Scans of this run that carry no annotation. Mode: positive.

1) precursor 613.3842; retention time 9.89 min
strong (>30%): 611.272 598.486 583.382 514.383 487.400 158.968
medium (5-30%): 584.394 582.379 528.402 463.256

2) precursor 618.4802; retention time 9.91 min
strong (>30%): 616.489 514.381
medium (5-30%): 615.405 599.481 598.481 528.399 519.387 515.393 487.399 390.304

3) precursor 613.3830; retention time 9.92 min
strong (>30%): 611.287 599.491 598.476 528.399 514.394 487.394 486.396 479.348 476.375 376.278

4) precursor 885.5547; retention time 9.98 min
strong (>30%): 496.302 495.301 494.563 413.266
medium (5-30%): 496.569 495.568 414.265 388.852 244.255 143.108

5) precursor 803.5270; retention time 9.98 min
strong (>30%): 465.432 414.268 413.264
medium (5-30%): 496.313 467.537 374.235 361.313 360.321 301.138 175.144

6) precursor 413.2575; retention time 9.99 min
strong (>30%): 411.477 410.469 373.116 328.299 305.253 301.142 241.204 228.242 186.129 109.103

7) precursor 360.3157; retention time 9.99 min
strong (>30%): 342.319 315.187 308.111 266.053 249.911 226.949 165.022 158.964 146.064 145.920

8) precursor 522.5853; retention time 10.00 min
strong (>30%): 520.587 519.284 499.359 495.834 452.375 388.843 270.316 250.884 178.123 168.038

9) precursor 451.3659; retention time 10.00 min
strong (>30%): 449.374 413.262 407.325 308.146 279.277 278.287 241.151 197.116 152.044 125.037

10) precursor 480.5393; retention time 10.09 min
strong (>30%): 478.530 478.359 477.399 468.776 314.040 302.851 278.745 278.273 226.951 181.097

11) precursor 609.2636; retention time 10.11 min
strong (>30%): 607.663 606.396 582.783 541.351 530.344 529.350 499.017 278.280 206.894 159.116

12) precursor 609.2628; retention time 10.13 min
strong (>30%): 606.364 605.490 577.491 529.349 474.347 380.899 279.270 232.872 226.223 135.118

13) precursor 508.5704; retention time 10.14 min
strong (>30%): 506.557 434.297 401.724 396.408 371.157 288.938 245.148 243.872 224.914 202.911

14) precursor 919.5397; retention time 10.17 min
strong (>30%): 888.968 869.774 785.818 652.281 646.828 630.391 624.836 491.235 308.908 226.951

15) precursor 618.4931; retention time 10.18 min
strong (>30%): 616.490 517.402 516.401 486.350 376.279
medium (5-30%): 615.487 598.477 514.395 475.395 250.150

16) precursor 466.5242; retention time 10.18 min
strong (>30%): 464.411 425.232 374.782 283.963 283.282 265.279 264.263 252.266 219.101 184.888

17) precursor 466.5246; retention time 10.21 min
strong (>30%): 426.882 423.497 353.837 266.290 265.721 265.271 264.267 252.270 163.797 45.913

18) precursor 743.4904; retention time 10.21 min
strong (>30%): 741.489 704.493 604.436 566.902 561.390 472.899 423.894 318.872 268.852 226.960

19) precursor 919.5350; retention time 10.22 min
strong (>30%): 919.541 789.982 665.183 503.234 456.821 443.343 419.350 226.948 165.127 158.964

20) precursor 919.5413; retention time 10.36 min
strong (>30%): 919.535 811.810 756.754 677.982 622.328 578.298 466.541 226.947 169.071 71.011

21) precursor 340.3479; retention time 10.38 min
strong (>30%): 338.342 321.247 247.159 247.106
medium (5-30%): 293.209 179.104 159.113 153.130 135.007 109.106

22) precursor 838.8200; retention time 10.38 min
strong (>30%): 226.950
medium (5-30%): 770.838 702.864 635.897 634.890 634.850 566.906 498.901 362.924 155.037

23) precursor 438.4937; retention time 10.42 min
strong (>30%): 436.901 436.382 372.172 371.171 328.310 284.305 280.225 265.275 261.032 140.053

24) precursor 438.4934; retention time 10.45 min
strong (>30%): 401.173 381.901 368.176 321.858 306.896 264.282 244.846 226.946 191.029 78.955

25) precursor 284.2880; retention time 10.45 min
strong (>30%): 282.285 266.296 263.908 243.878 229.241 219.136 213.228 181.083 156.132 128.964

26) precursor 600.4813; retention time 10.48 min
strong (>30%): 598.480 598.406 564.919 530.927 432.912 430.913 362.925 354.185 336.923 226.951

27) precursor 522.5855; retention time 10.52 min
strong (>30%): 520.577 519.350 456.841 419.035 388.843 320.860 271.316 270.312 269.122 158.965

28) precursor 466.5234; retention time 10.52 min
strong (>30%): 464.466 456.829 350.810 280.265 247.134 247.109 242.281 241.054 221.026 109.083

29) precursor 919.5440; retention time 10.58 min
strong (>30%): 731.418 527.296 494.572 416.179 415.177 226.953 158.963
medium (5-30%): 808.006 749.427 693.359

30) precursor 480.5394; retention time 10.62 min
strong (>30%): 478.474 454.324 440.140 402.144 256.292 247.128 227.086 226.954 209.116 159.111

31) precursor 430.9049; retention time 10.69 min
strong (>30%): 226.952
medium (5-30%): 429.260 389.385 320.860 314.840 295.090 227.957 223.810 158.962 90.975

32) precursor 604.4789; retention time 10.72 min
strong (>30%): 602.485 601.520 601.485 461.341 460.339 434.319 133.065
medium (5-30%): 430.907 381.151 356.105

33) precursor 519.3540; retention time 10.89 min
strong (>30%): 516.462 509.429 476.321 448.551 369.044 323.080 301.975 273.151 270.315 226.952

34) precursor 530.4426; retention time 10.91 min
strong (>30%): 528.551 226.953
medium (5-30%): 528.479 528.439 512.480 158.967 158.960 135.042 132.006 71.912

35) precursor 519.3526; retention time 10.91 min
strong (>30%): 516.356 407.237 335.853 322.093 276.158 272.696 270.318 226.953 216.920 190.905

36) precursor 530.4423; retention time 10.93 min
strong (>30%): 226.951
medium (5-30%): 513.490 498.904 495.336 464.205 456.131 376.455 242.925 158.962 128.059

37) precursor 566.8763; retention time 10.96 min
strong (>30%): 430.915 362.927 226.953
medium (5-30%): 563.362 520.579 295.942 294.940 240.085 227.953 158.963

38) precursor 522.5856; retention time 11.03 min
strong (>30%): 520.580 520.374 481.514 480.513 457.808 388.845 320.868 271.313 270.314 268.300

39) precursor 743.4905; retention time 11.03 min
strong (>30%): 631.371 542.972 494.575 417.216 350.009 326.336 226.955 222.176 200.952 158.965

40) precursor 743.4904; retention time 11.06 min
strong (>30%): 740.533 739.293 725.509 631.386 562.220 533.297 494.585 472.897 303.235 267.089

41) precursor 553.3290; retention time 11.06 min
strong (>30%): 497.280
medium (5-30%): 551.640 550.633 499.287 498.281 441.213 257.206
weak (<5%): 493.563 364.945 352.816

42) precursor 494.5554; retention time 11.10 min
strong (>30%): 270.317 243.284 242.283 226.950 158.965

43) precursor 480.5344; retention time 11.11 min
strong (>30%): 257.264 256.263 140.065
medium (5-30%): 460.316 430.422 368.386 228.269 228.233 221.151 130.004

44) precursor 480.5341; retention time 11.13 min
strong (>30%): 478.269 477.386 413.162 408.776 282.305 256.266 242.285 228.233 225.963 158.968

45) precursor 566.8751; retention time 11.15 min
strong (>30%): 430.914 362.927 294.940 226.950 158.964
medium (5-30%): 547.529 546.489 528.495 363.936 262.252

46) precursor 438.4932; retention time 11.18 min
strong (>30%): 435.227 408.266 406.225 381.148 371.100 352.319 338.350 323.657 320.870 234.985

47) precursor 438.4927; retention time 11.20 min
strong (>30%): 381.194 321.877 302.979 285.034 283.310 245.021 241.300 214.254 183.117 136.889

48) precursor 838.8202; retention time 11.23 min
strong (>30%): 226.951
medium (5-30%): 770.829 702.875 566.895 563.421 430.915 362.923 305.170 228.950 158.966

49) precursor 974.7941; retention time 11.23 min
strong (>30%): 494.569 226.951
medium (5-30%): 911.260 838.836 770.854 702.861 495.560 430.909 362.929 158.967

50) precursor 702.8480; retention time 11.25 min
strong (>30%): 498.903 430.915 226.951
medium (5-30%): 700.581 566.889 494.579 431.913 362.926 294.936 158.963

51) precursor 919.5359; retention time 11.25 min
strong (>30%): 903.565 610.753 592.266 591.264 495.583 439.493 430.901 362.925 243.944 226.949

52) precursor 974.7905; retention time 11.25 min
strong (>30%): 226.952
medium (5-30%): 906.846 884.358 770.844 702.865 668.706 634.864 495.568 494.557 430.916

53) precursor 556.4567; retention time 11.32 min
strong (>30%): 554.582 554.422 554.360 542.493 517.504 508.550 500.302 497.282 352.907 343.055

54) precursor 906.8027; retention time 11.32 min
strong (>30%): 226.950
medium (5-30%): 904.564 903.557 885.552 838.831 634.881 566.889 556.486 430.910 158.962

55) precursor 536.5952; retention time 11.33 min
strong (>30%): 516.478 262.251
medium (5-30%): 518.482 517.475 498.474 471.802 462.774 285.292 263.248 256.265

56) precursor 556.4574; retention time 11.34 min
strong (>30%): 554.551 554.370 553.878 542.500 538.479 492.652 436.210 353.803 352.907 312.099

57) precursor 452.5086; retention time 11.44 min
strong (>30%): 414.302 362.927 260.925 245.943 240.267 228.271 226.953 187.039 161.014 117.962

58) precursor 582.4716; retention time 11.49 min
strong (>30%): 580.638 580.453 577.821 546.997 536.573 320.873 282.315 268.298 226.951 158.966

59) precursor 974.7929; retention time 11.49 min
strong (>30%): 362.925 226.949
medium (5-30%): 935.139 907.729 838.840 770.849 566.899 495.579 494.563 430.913

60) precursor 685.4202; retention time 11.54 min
strong (>30%): 683.672 683.511 631.458 618.509 588.722 362.921 256.961 226.951 158.966 150.067

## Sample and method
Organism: Cyanobacteria
Acquired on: maXis
Preparation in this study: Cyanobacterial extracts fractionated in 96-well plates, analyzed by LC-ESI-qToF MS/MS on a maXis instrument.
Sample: method: LC-ESI-qToF MS/MS, maXis
Data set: Cyanobacteria
Repository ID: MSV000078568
